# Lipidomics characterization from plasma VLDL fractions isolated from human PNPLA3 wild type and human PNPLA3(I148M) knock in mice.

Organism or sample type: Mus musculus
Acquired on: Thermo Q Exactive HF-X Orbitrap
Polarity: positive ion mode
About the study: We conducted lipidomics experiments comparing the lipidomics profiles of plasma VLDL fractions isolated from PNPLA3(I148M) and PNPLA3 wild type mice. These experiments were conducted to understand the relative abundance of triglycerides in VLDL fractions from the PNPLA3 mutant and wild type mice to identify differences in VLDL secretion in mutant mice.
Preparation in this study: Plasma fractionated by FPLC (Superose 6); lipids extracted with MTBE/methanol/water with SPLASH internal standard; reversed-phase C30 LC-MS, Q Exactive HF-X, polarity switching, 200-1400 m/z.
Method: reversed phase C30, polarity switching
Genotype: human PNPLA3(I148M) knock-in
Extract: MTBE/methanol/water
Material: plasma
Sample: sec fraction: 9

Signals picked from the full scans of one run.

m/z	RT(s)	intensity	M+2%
367.2203	1526	2.0e5	-
222.1715	1526	1.9e5	-
301.2235	1527	3.7e5	-
339.2504	1527	2.6e5	-
251.1616	1527	2.6e5	-
257.1972	1527	2.0e5	-
259.0700	1527	2.0e5	-
219.1450	1527	1.9e5	-
268.2131	1527	1.9e5	-
296.2078	1527	1.8e5	-
341.2297	1527	1.8e5	-
245.1072	1527	2.0e5	-
299.2080	1527	1.8e5	-
401.3023	1527	1.6e5	-
280.2132	1527	1.5e5	-
294.1552	1527	1.4e5	-
325.2346	1528	2.6e5	-
220.1557	1528	2.5e5	-
202.1916	1528	1.7e5	-
204.0883	1528	1.7e5	-
333.2148	1528	1.6e5	-
387.2865	1528	1.3e5	-
290.1974	1528	1.0e5	-
349.2711	1529	2.7e5	-
316.1509	1529	2.6e5	-
201.1712	1529	2.6e5	-
216.1457	1529	2.4e5	-
281.2083	1529	2.3e5	-
321.1783	1529	1.9e5	-
329.2064	1529	1.7e5	-
259.1876	1530	3.3e5	-
234.1349	1530	3.2e5	-
240.1823	1530	2.9e5	-
355.2452	1530	2.6e5	-
266.2421	1530	1.6e5	-
435.2216	1530	1.5e5	-
259.1766	1530	1.4e5	-
303.2289	1530	1.3e5	-
254.2054	1530	1.3e5	-
224.9462	1530	1.3e5	-
310.2233	1530	1.2e5	-
284.2077	1530	1.0e5	-
247.1767	1531	1.5e5	-
268.2213	1531	1.4e5	-
371.2154	1531	1.3e5	-
310.1986	1531	1.2e5	-
349.1730	1531	1.1e5	-
360.1581	1532	2.5e5	-
307.0314	1532	1.6e5	-
231.1815	1532	1.4e5	-
703.6295	1532	1.2e5	-
312.1779	1532	1.1e5	-
254.1975	1533	2.3e5	-
225.1960	1533	2.0e5	-
298.2070	1533	2.0e5	-
225.1102	1533	1.6e5	-
363.1885	1533	9.9e4	-
383.2516	1534	1.7e5	-
314.1933	1535	2.1e5	-
272.1835	1535	1.7e5	-
224.1145	1535	1.4e5	-
351.1889	1535	1.3e5	-
315.1558	1535	1.2e5	-
216.1594	1535	1.1e5	-
204.1596	1535	1.1e5	-
273.1922	1536	3.0e5	-
285.2034	1536	2.3e5	-
241.1772	1536	1.8e5	-
359.2151	1537	2.0e5	-
230.1614	1537	1.9e5	-
225.2322	1537	1.8e5	-
214.1664	1537	1.8e5	-
248.1618	1537	1.5e5	-
261.1672	1537	1.5e5	-
300.0241	1537	1.0e5	-
291.1123	1537	9.4e4	-
274.1657	1537	2.2e5	-
305.0290	1537	2.1e5	-
260.1835	1537	1.8e5	-
324.2139	1537	1.1e5	-
221.1512	1537	1.0e5	-
294.1673	1538	3.4e5	-
302.1933	1538	2.4e5	-
217.1660	1538	2.2e5	-
227.1973	1538	1.9e5	-
223.1306	1538	1.2e5	-
306.1675	1538	1.2e5	-
208.1446	1539	1.3e5	-
244.0859	1539	1.3e5	-
306.0312	1540	1.9e5	-
296.1095	1541	2.0e5	-
208.1555	1541	1.1e5	-
261.1459	1541	1.0e5	-
316.0017	1542	2.3e5	-
247.0499	1543	2.8e5	-
301.1979	1543	1.9e5	-
399.2447	1543	1.8e5	-
204.0553	1543	1.6e5	-
333.2761	1543	1.3e5	-
308.1269	1543	1.0e5	-
248.1058	1544	3.4e5	-
296.9708	1544	2.5e5	-
220.0697	1544	2.3e5	-
250.1038	1545	1.8e5	-
376.1643	1545	1.2e5	-
323.9317	1546	1.5e5	-
353.1239	1546	1.4e5	-
291.1774	1546	9.5e4	-
294.1111	1547	2.9e5	-
225.0552	1547	1.1e5	-
373.9632	1549	1.3e5	-
227.0906	1550	3.8e5	-
205.0511	1550	9.1e4	-
226.0500	1550	1.4e5	-
246.0521	1550	9.4e4	-
209.0429	1553	1.3e5	-
239.1612	1553	1.2e5	-
225.0657	1554	3.2e5	-
419.1161	1557	1.1e5	-
291.0575	1558	1.2e5	-
224.0681	1561	1.6e5	-
224.0120	1564	3.4e5	-
286.0248	1564	3.2e5	-
223.9887	1564	3.0e5	-
243.0197	1564	3.0e5	-
214.0501	1564	2.4e5	-
269.0652	1564	2.3e5	-
223.0151	1564	2.2e5	-
244.1406	1564	2.2e5	-
331.1727	1564	2.2e5	-
319.1730	1564	2.0e5	-
333.1884	1564	1.8e5	-
213.0985	1564	1.6e5	-
305.0559	1564	1.6e5	-
317.1570	1564	1.5e5	-
268.0146	1564	1.5e5	-
220.9348	1564	1.3e5	-
359.1678	1564	1.2e5	-
311.9462	1564	1.2e5	-
248.1354	1564	1.1e5	-
354.9322	1564	1.0e5	-
255.1452	1564	9.8e4	-
313.1620	1564	9.7e4	-
261.1309	1565	3.7e5	-
205.1451	1565	3.2e5	-
327.2508	1565	3.1e5	-
305.1573	1565	2.1e5	-
203.1392	1565	2.0e5	-
259.1402	1565	1.5e5	-
204.1176	1565	1.4e5	-
230.1243	1565	1.3e5	-
211.1445	1565	1.3e5	-
393.3214	1565	1.1e5	-
243.2070	1565	9.7e4	-
227.1394	1565	9.5e4	-
349.2951	1566	3.7e5	-
487.3613	1566	3.6e5	-
452.3954	1566	3.6e5	-
600.4690	1566	3.3e5	-
498.4010	1566	3.1e5	-
388.2546	1566	3.0e5	-
266.2230	1566	2.3e5	-
380.3376	1566	2.1e5	-
277.2388	1566	2.0e5	-
244.1911	1566	2.0e5	-
226.1803	1566	1.6e5	-
476.3073	1566	1.5e5	-
207.1495	1566	1.4e5	-
350.3264	1566	1.4e5	-
240.1708	1566	1.2e5	-
209.1650	1566	1.2e5	-
225.1607	1566	1.2e5	-
295.2491	1566	1.1e5	-
256.0869	1575	2.5e5	-
201.0085	1575	2.1e5	-
417.1758	1580	1.9e5	-
371.1700	1581	1.3e5	-
201.0084	1583	1.2e5	-
443.3349	1584	1.3e5	-
415.3034	1584	1.2e5	-
227.0101	1611	1.3e5	-
282.2793	1642	3.7e5	-
614.4849	1642	2.8e5	-
443.3348	1642	2.6e5	-
261.1309	1642	2.6e5	-
371.2773	1642	2.6e5	-
496.4216	1642	2.2e5	-
681.6515	1642	2.1e5	-
658.5109	1642	2.1e5	-
415.3037	1642	2.1e5	-
298.2743	1642	2.0e5	-
305.1573	1642	2.0e5	-
205.1450	1642	1.8e5	-
256.0869	1642	1.7e5	-
452.3952	1642	1.7e5	-
338.3419	1642	1.7e5	-
699.6048	1642	1.6e5	-
400.3218	1642	1.5e5	-
201.0084	1642	1.5e5	-
702.5366	1642	1.5e5	-
685.6249	1642	1.2e5	-
368.3162	1642	1.1e5	-
286.0246	1690	2.9e5	-
223.9885	1690	2.1e5	-
243.0194	1690	1.7e5	-
256.0868	1699	2.2e5	-
261.1306	1717	2.5e5	-
305.1570	1717	1.8e5	-
